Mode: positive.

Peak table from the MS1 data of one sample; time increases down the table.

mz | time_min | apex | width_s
659.626 | 17.11 | 4.8e1 | 3
401.293 | 17.11 | 4.4e1 | 17
691.683 | 17.11 | 4.2e1 | 5
960.576 | 17.11 | 4.2e1 | 3
716.685 | 17.11 | 4.1e1 | 4
601.547 | 17.11 | 3.8e1 | 8
585.517 | 17.11 | 3.5e1 | 11
558.488 | 17.11 | 3.3e1 | 3
712.666 | 17.11 | 3.2e1 | 7
521.485 | 17.11 | 3.0e1 | 16
584.614 | 17.11 | 2.7e1 | 4
494.465 | 17.11 | 2.1e1 | 6
528.423 | 17.11 | 2.1e1 | 6
504.449 | 17.11 | 1.8e1 | 4
893.500 | 17.11 | 1.7e1 | 5
495.464 | 17.11 | 1.7e1 | 5
226.954 | 17.11 | 1.3e1 | 5
149.935 | 17.11 | 1.2e1 | 6
591.564 | 17.12 | 5.5e1 | 13
573.508 | 17.12 | 4.4e1 | 8
589.550 | 17.12 | 4.1e1 | 5
587.525 | 17.12 | 3.6e1 | 8
724.698 | 17.12 | 2.8e1 | 5
571.492 | 17.12 | 2.2e1 | 3
561.509 | 17.12 | 5.3e1 | 5
637.637 | 17.12 | 4.9e1 | 6
540.543 | 17.12 | 4.8e1 | 9
675.651 | 17.12 | 4.7e1 | 8
528.548 | 17.12 | 2.5e1 | 3
575.416 | 17.12 | 2.1e1 | 9
484.488 | 17.12 | 2.0e1 | 4
688.667 | 17.13 | 5.2e1 | 9
526.539 | 17.13 | 4.5e1 | 4
631.591 | 17.13 | 4.2e1 | 4
146.984 | 17.13 | 4.2e1 | 32
716.704 | 17.13 | 4.1e1 | 5
574.530 | 17.13 | 3.9e1 | 6
671.607 | 17.13 | 3.7e1 | 5
627.556 | 17.13 | 3.6e1 | 6
385.302 | 17.13 | 3.4e1 | 5
545.483 | 17.13 | 2.5e1 | 6
543.458 | 17.13 | 2.4e1 | 4
796.584 | 17.13 | 1.2e1 | 4
588.539 | 17.14 | 5.1e1 | 3
441.305 | 17.14 | 4.3e1 | 5
583.607 | 17.14 | 3.1e1 | 26
626.666 | 17.14 | 2.5e1 | 3
733.530 | 17.14 | 2.2e1 | 3
670.630 | 17.15 | 3.8e1 | 4
158.969 | 17.15 | 1.5e1 | 10
105.957 | 17.15 | 1.2e1 | 5
642.594 | 17.16 | 4.9e1 | 16
523.501 | 17.16 | 3.2e1 | 8
555.562 | 17.16 | 2.9e1 | 11
631.600 | 17.17 | 5.2e1 | 3
845.642 | 17.17 | 2.6e1 | 7
726.694 | 17.17 | 2.4e1 | 3
129.992 | 17.17 | 2.2e1 | 4
667.691 | 17.17 | 2.2e1 | 8
124.089 | 17.17 | 1.6e1 | 3
522.495 | 17.17 | 3.6e1 | 3
525.513 | 17.17 | 3.3e1 | 10
762.712 | 17.17 | 2.4e1 | 4
509.494 | 17.17 | 2.1e1 | 3
516.452 | 17.17 | 2.1e1 | 6
645.606 | 17.18 | 4.9e1 | 3
391.288 | 17.18 | 2.8e1 | 7
473.354 | 17.18 | 2.3e1 | 12
758.691 | 17.18 | 2.1e1 | 4
680.692 | 17.19 | 4.6e1 | 2
226.959 | 17.19 | 1.8e1 | 6
215.126 | 17.19 | 1.3e1 | 7
577.548 | 17.20 | 4.8e1 | 5
701.408 | 17.20 | 4.8e1 | 7
673.636 | 17.20 | 4.0e1 | 4
670.609 | 17.20 | 3.9e1 | 4
738.711 | 17.20 | 3.6e1 | 4
560.522 | 17.20 | 3.5e1 | 8
697.634 | 17.20 | 3.3e1 | 4
732.716 | 17.20 | 3.3e1 | 8
217.107 | 17.20 | 2.9e1 | 7
844.644 | 17.20 | 2.9e1 | 7
722.518 | 17.20 | 2.4e1 | 8
111.022 | 17.20 | 1.5e1 | 10
533.370 | 17.20 | 1.5e1 | 7
548.519 | 17.21 | 5.4e1 | 6
617.577 | 17.21 | 4.9e1 | 4
706.708 | 17.21 | 4.8e1 | 3
572.506 | 17.21 | 4.5e1 | 5
102.127 | 17.21 | 3.7e1 | 7
569.587 | 17.21 | 3.3e1 | 6
559.497 | 17.21 | 3.2e1 | 8
742.710 | 17.21 | 2.7e1 | 5
366.327 | 17.21 | 1.8e1 | 8
149.024 | 17.21 | 1.2e1 | 3
512.516 | 17.22 | 3.0e1 | 2
544.491 | 17.22 | 2.6e1 | 5
519.465 | 17.22 | 2.5e1 | 8
507.455 | 17.22 | 2.4e1 | 3
273.173 | 17.22 | 2.2e1 | 5
341.274 | 17.22 | 2.0e1 | 4
567.570 | 17.23 | 4.2e1 | 13
523.498 | 17.23 | 3.2e1 | 5
744.693 | 17.23 | 2.7e1 | 4
698.217 | 17.23 | 2.4e1 | 5
540.547 | 17.23 | 5.1e1 | 4
443.338 | 17.23 | 4.7e1 | 10
548.513 | 17.23 | 4.6e1 | 4
510.500 | 17.23 | 4.5e1 | 21
487.365 | 17.23 | 4.2e1 | 6
534.497 | 17.23 | 3.8e1 | 10
583.598 | 17.23 | 3.0e1 | 5
686.195 | 17.23 | 2.1e1 | 5
700.220 | 17.23 | 1.3e1 | 6
682.642 | 17.24 | 5.0e1 | 2
711.668 | 17.24 | 3.2e1 | 7
529.449 | 17.24 | 2.9e1 | 6
900.796 | 17.24 | 2.9e1 | 5
508.488 | 17.24 | 2.9e1 | 5
717.686 | 17.24 | 2.6e1 | 9
542.560 | 17.24 | 2.5e1 | 4
521.480 | 17.24 | 2.4e1 | 6
484.488 | 17.24 | 2.1e1 | 4
698.236 | 17.24 | 2.0e1 | 5
565.546 | 17.25 | 5.1e1 | 26
575.529 | 17.25 | 5.0e1 | 9
701.644 | 17.25 | 4.6e1 | 6
600.532 | 17.25 | 4.1e1 | 14
539.533 | 17.25 | 4.0e1 | 5
520.483 | 17.25 | 3.3e1 | 16
684.207 | 17.25 | 3.2e1 | 7
739.686 | 17.25 | 2.3e1 | 6
581.574 | 17.26 | 5.2e1 | 5
700.649 | 17.26 | 4.1e1 | 5
730.683 | 17.26 | 4.1e1 | 6
553.560 | 17.26 | 3.8e1 | 5
599.533 | 17.26 | 3.4e1 | 6
585.499 | 17.26 | 3.1e1 | 3
217.108 | 17.26 | 2.9e1 | 8
385.300 | 17.26 | 2.7e1 | 4
273.168 | 17.26 | 2.6e1 | 4
129.994 | 17.26 | 1.9e1 | 4
720.697 | 17.27 | 4.4e1 | 8
675.641 | 17.27 | 4.4e1 | 5
589.541 | 17.27 | 4.3e1 | 7
905.754 | 17.27 | 4.1e1 | 6
560.505 | 17.27 | 4.1e1 | 4
445.318 | 17.27 | 3.5e1 | 16
537.509 | 17.27 | 3.3e1 | 7
429.317 | 17.27 | 2.9e1 | 6
519.453 | 17.27 | 2.6e1 | 6
494.469 | 17.27 | 2.0e1 | 4
587.529 | 17.28 | 4.2e1 | 8
560.513 | 17.28 | 4.1e1 | 5
712.671 | 17.28 | 3.9e1 | 8
685.638 | 17.28 | 3.8e1 | 6
613.558 | 17.28 | 3.6e1 | 6
547.490 | 17.28 | 3.4e1 | 12
570.596 | 17.28 | 3.1e1 | 9
533.493 | 17.28 | 2.2e1 | 7
716.605 | 17.28 | 1.8e1 | 5
407.334 | 17.28 | 1.7e1 | 5
170.099 | 17.28 | 1.6e1 | 3
441.310 | 17.28 | 4.1e1 | 4
673.640 | 17.28 | 4.0e1 | 5
655.592 | 17.28 | 3.6e1 | 7
129.991 | 17.28 | 2.5e1 | 5
532.378 | 17.28 | 2.3e1 | 4
599.651 | 17.28 | 1.8e1 | 5
261.131 | 17.28 | 1.6e1 | 7
158.969 | 17.28 | 1.5e1 | 3
889.683 | 17.28 | 1.1e1 | 5
524.517 | 17.29 | 5.3e1 | 8
669.622 | 17.29 | 4.7e1 | 5
553.545 | 17.29 | 4.4e1 | 10
730.701 | 17.29 | 3.5e1 | 6
512.516 | 17.29 | 2.9e1 | 3
921.718 | 17.29 | 2.5e1 | 11
489.353 | 17.29 | 2.5e1 | 4
408.357 | 17.29 | 1.9e1 | 3
484.481 | 17.29 | 1.8e1 | 4
776.771 | 17.29 | 1.2e1 | 4
603.559 | 17.30 | 5.2e1 | 20
401.289 | 17.30 | 3.9e1 | 8
399.314 | 17.30 | 3.7e1 | 26
693.717 | 17.30 | 3.3e1 | 2
679.689 | 17.30 | 3.2e1 | 4
691.680 | 17.30 | 3.0e1 | 5
748.725 | 17.30 | 3.0e1 | 9
149.936 | 17.30 | 1.6e1 | 7
656.606 | 17.31 | 4.6e1 | 8
573.510 | 17.31 | 4.0e1 | 3
598.599 | 17.31 | 3.8e1 | 3
756.649 | 17.31 | 2.1e1 | 4
837.651 | 17.31 | 1.7e1 | 5
577.391 | 17.31 | 1.6e1 | 5
407.340 | 17.31 | 1.5e1 | 5
136.025 | 17.31 | 1.4e1 | 8
149.026 | 17.31 | 1.0e1 | 4
588.541 | 17.32 | 5.4e1 | 10
567.567 | 17.32 | 5.1e1 | 4
718.705 | 17.32 | 3.3e1 | 3
518.470 | 17.32 | 3.0e1 | 8
670.626 | 17.33 | 4.5e1 | 6
696.651 | 17.33 | 4.4e1 | 5
546.498 | 17.33 | 3.0e1 | 6
421.337 | 17.33 | 3.0e1 | 3
906.750 | 17.33 | 2.9e1 | 6
406.336 | 17.33 | 2.9e1 | 4
688.665 | 17.34 | 5.4e1 | 4
641.576 | 17.34 | 4.8e1 | 11
557.471 | 17.34 | 2.8e1 | 4
598.516 | 17.34 | 2.7e1 | 5
531.458 | 17.34 | 2.6e1 | 6
527.428 | 17.34 | 2.0e1 | 6
124.089 | 17.34 | 1.8e1 | 7
684.635 | 17.34 | 4.8e1 | 3
549.518 | 17.34 | 4.8e1 | 9
683.611 | 17.34 | 3.9e1 | 6
691.527 | 17.34 | 3.4e1 | 6
523.498 | 17.34 | 3.2e1 | 6
506.463 | 17.34 | 2.5e1 | 10
571.602 | 17.34 | 1.7e1 | 4
637.628 | 17.35 | 5.3e1 | 5
732.701 | 17.35 | 4.7e1 | 2
613.551 | 17.35 | 3.5e1 | 6
705.675 | 17.35 | 3.5e1 | 4
385.293 | 17.35 | 3.5e1 | 6
555.562 | 17.35 | 2.8e1 | 7
521.474 | 17.35 | 2.7e1 | 3
507.457 | 17.35 | 2.5e1 | 6
541.555 | 17.35 | 2.4e1 | 10
735.713 | 17.35 | 2.4e1 | 3
339.352 | 17.35 | 2.2e1 | 3
440.377 | 17.35 | 2.1e1 | 7
359.233 | 17.35 | 1.3e1 | 4
694.494 | 17.36 | 4.5e1 | 4
642.591 | 17.36 | 4.3e1 | 13
726.668 | 17.36 | 3.1e1 | 7
752.720 | 17.36 | 3.0e1 | 5
750.717 | 17.36 | 2.8e1 | 6
406.327 | 17.36 | 2.6e1 | 4
801.683 | 17.36 | 2.0e1 | 4
335.284 | 17.36 | 1.3e1 | 7
905.756 | 17.37 | 5.3e1 | 7
659.612 | 17.37 | 5.3e1 | 4
560.516 | 17.37 | 5.3e1 | 7
615.553 | 17.37 | 5.2e1 | 4
601.544 | 17.37 | 4.9e1 | 8
586.532 | 17.37 | 4.1e1 | 7
683.623 | 17.37 | 4.0e1 | 5
559.495 | 17.37 | 3.7e1 | 11
542.560 | 17.37 | 2.4e1 | 7
112.091 | 17.37 | 2.0e1 | 5
484.486 | 17.37 | 1.9e1 | 7
273.167 | 17.37 | 1.8e1 | 3
685.630 | 17.38 | 4.3e1 | 3
763.531 | 17.38 | 4.3e1 | 5
597.510 | 17.38 | 2.7e1 | 5
265.964 | 17.38 | 2.2e1 | 6
436.374 | 17.38 | 1.7e1 | 3
503.445 | 17.38 | 1.2e1 | 4
617.571 | 17.39 | 5.3e1 | 8
521.484 | 17.39 | 3.1e1 | 6
900.810 | 17.39 | 2.7e1 | 3
663.657 | 17.39 | 5.4e1 | 13
574.525 | 17.39 | 4.9e1 | 4
575.517 | 17.39 | 4.4e1 | 3
689.673 | 17.39 | 4.2e1 | 5
639.650 | 17.39 | 4.1e1 | 8
532.470 | 17.39 | 3.7e1 | 5
583.597 | 17.39 | 3.0e1 | 8
217.110 | 17.39 | 2.8e1 | 4
796.609 | 17.39 | 2.5e1 | 4
677.507 | 17.39 | 1.9e1 | 5
226.957 | 17.39 | 1.8e1 | 7
512.419 | 17.39 | 1.2e1 | 5
710.679 | 17.40 | 4.8e1 | 5
526.532 | 17.40 | 4.6e1 | 18
535.494 | 17.40 | 4.2e1 | 15
625.646 | 17.40 | 3.5e1 | 10
539.527 | 17.40 | 3.2e1 | 8
627.548 | 17.40 | 3.0e1 | 3
528.549 | 17.40 | 2.7e1 | 9
489.344 | 17.40 | 2.6e1 | 5
704.672 | 17.41 | 5.4e1 | 5
540.550 | 17.41 | 5.4e1 | 14
534.507 | 17.41 | 3.7e1 | 4
421.342 | 17.41 | 2.1e1 | 4
273.174 | 17.41 | 2.0e1 | 5
647.627 | 17.42 | 5.3e1 | 6
682.644 | 17.42 | 5.0e1 | 4
572.504 | 17.42 | 4.6e1 | 3
772.693 | 17.42 | 3.2e1 | 4
547.500 | 17.42 | 3.2e1 | 8
102.094 | 17.42 | 2.0e1 | 6
770.727 | 17.42 | 1.9e1 | 3
595.601 | 17.43 | 5.1e1 | 4
643.578 | 17.43 | 3.9e1 | 5
653.571 | 17.43 | 2.9e1 | 4
611.513 | 17.43 | 2.7e1 | 5
728.613 | 17.43 | 2.6e1 | 6
158.968 | 17.43 | 2.0e1 | 5
657.603 | 17.44 | 4.5e1 | 19
671.614 | 17.44 | 3.9e1 | 8
669.610 | 17.44 | 3.8e1 | 3
600.553 | 17.44 | 3.5e1 | 4
529.439 | 17.44 | 2.6e1 | 4
536.520 | 17.45 | 5.4e1 | 5
577.543 | 17.45 | 4.8e1 | 4
546.498 | 17.45 | 4.5e1 | 10
385.302 | 17.45 | 2.7e1 | 5
752.519 | 17.45 | 2.3e1 | 4
543.458 | 17.45 | 2.2e1 | 6
459.329 | 17.45 | 1.8e1 | 5
838.683 | 17.45 | 1.7e1 | 5
598.539 | 17.45 | 4.4e1 | 6
629.576 | 17.45 | 4.1e1 | 5
689.658 | 17.45 | 4.0e1 | 2
537.512 | 17.45 | 3.6e1 | 24
752.721 | 17.45 | 3.1e1 | 6
742.701 | 17.45 | 3.0e1 | 5
518.457 | 17.45 | 2.6e1 | 10
862.622 | 17.45 | 1.6e1 | 4
751.537 | 17.46 | 5.4e1 | 7
702.669 | 17.46 | 5.4e1 | 8
587.523 | 17.46 | 4.3e1 | 10
814.515 | 17.46 | 4.1e1 | 4
560.505 | 17.46 | 4.0e1 | 4
584.608 | 17.46 | 3.8e1 | 8
693.704 | 17.46 | 2.9e1 | 4
511.499 | 17.46 | 2.8e1 | 9
495.472 | 17.46 | 2.0e1 | 4
767.534 | 17.46 | 1.8e1 | 4
479.432 | 17.46 | 1.6e1 | 3
560.521 | 17.47 | 4.7e1 | 5
694.500 | 17.47 | 3.6e1 | 3
429.323 | 17.47 | 2.8e1 | 6
273.169 | 17.47 | 2.5e1 | 14
525.515 | 17.47 | 2.4e1 | 8
724.686 | 17.48 | 4.0e1 | 4
406.330 | 17.48 | 2.7e1 | 4
558.503 | 17.48 | 2.6e1 | 4
756.706 | 17.48 | 2.5e1 | 3
102.093 | 17.48 | 2.5e1 | 7
532.483 | 17.48 | 2.3e1 | 9
304.980 | 17.48 | 1.4e1 | 8
547.508 | 17.49 | 3.6e1 | 5
445.324 | 17.49 | 2.7e1 | 6
494.458 | 17.49 | 2.7e1 | 5
727.675 | 17.49 | 2.5e1 | 3
784.709 | 17.49 | 2.1e1 | 5
524.520 | 17.50 | 5.3e1 | 4
661.470 | 17.50 | 5.2e1 | 4
900.795 | 17.50 | 3.6e1 | 8
574.539 | 17.50 | 3.6e1 | 4
533.361 | 17.50 | 2.3e1 | 6
772.731 | 17.50 | 2.0e1 | 3
485.381 | 17.50 | 1.7e1 | 4
661.482 | 17.50 | 5.1e1 | 5
684.629 | 17.50 | 4.6e1 | 5
699.643 | 17.50 | 3.5e1 | 8
685.447 | 17.50 | 3.1e1 | 2
583.605 | 17.50 | 3.1e1 | 5
542.568 | 17.50 | 3.0e1 | 4
569.583 | 17.50 | 2.4e1 | 4
761.706 | 17.50 | 2.3e1 | 5
665.682 | 17.51 | 5.1e1 | 3
700.651 | 17.51 | 5.1e1 | 5
628.585 | 17.51 | 4.6e1 | 6
523.486 | 17.51 | 3.7e1 | 3
653.574 | 17.51 | 3.2e1 | 4
533.478 | 17.51 | 2.6e1 | 3
702.532 | 17.51 | 1.2e1 | 5
631.596 | 17.52 | 5.3e1 | 6
615.556 | 17.52 | 4.9e1 | 6
738.712 | 17.52 | 3.3e1 | 8
532.473 | 17.52 | 3.0e1 | 4
484.393 | 17.52 | 2.0e1 | 8
170.101 | 17.52 | 1.1e1 | 4
617.582 | 17.53 | 5.4e1 | 9
182.193 | 17.53 | 5.3e1 | 23
628.574 | 17.53 | 4.7e1 | 9
563.532 | 17.53 | 4.6e1 | 7
581.585 | 17.53 | 4.5e1 | 6
795.613 | 17.53 | 4.1e1 | 3
522.500 | 17.53 | 4.1e1 | 15
549.510 | 17.53 | 4.0e1 | 13
498.505 | 17.53 | 2.7e1 | 9
483.456 | 17.53 | 2.2e1 | 5
473.354 | 17.53 | 1.9e1 | 3
530.454 | 17.53 | 1.7e1 | 4
560.512 | 17.54 | 4.6e1 | 7
685.630 | 17.54 | 4.2e1 | 7
716.687 | 17.54 | 3.6e1 | 3
557.458 | 17.54 | 3.0e1 | 5
556.579 | 17.54 | 2.9e1 | 3
399.324 | 17.54 | 2.3e1 | 4
497.478 | 17.54 | 1.6e1 | 4
149.938 | 17.54 | 1.2e1 | 3
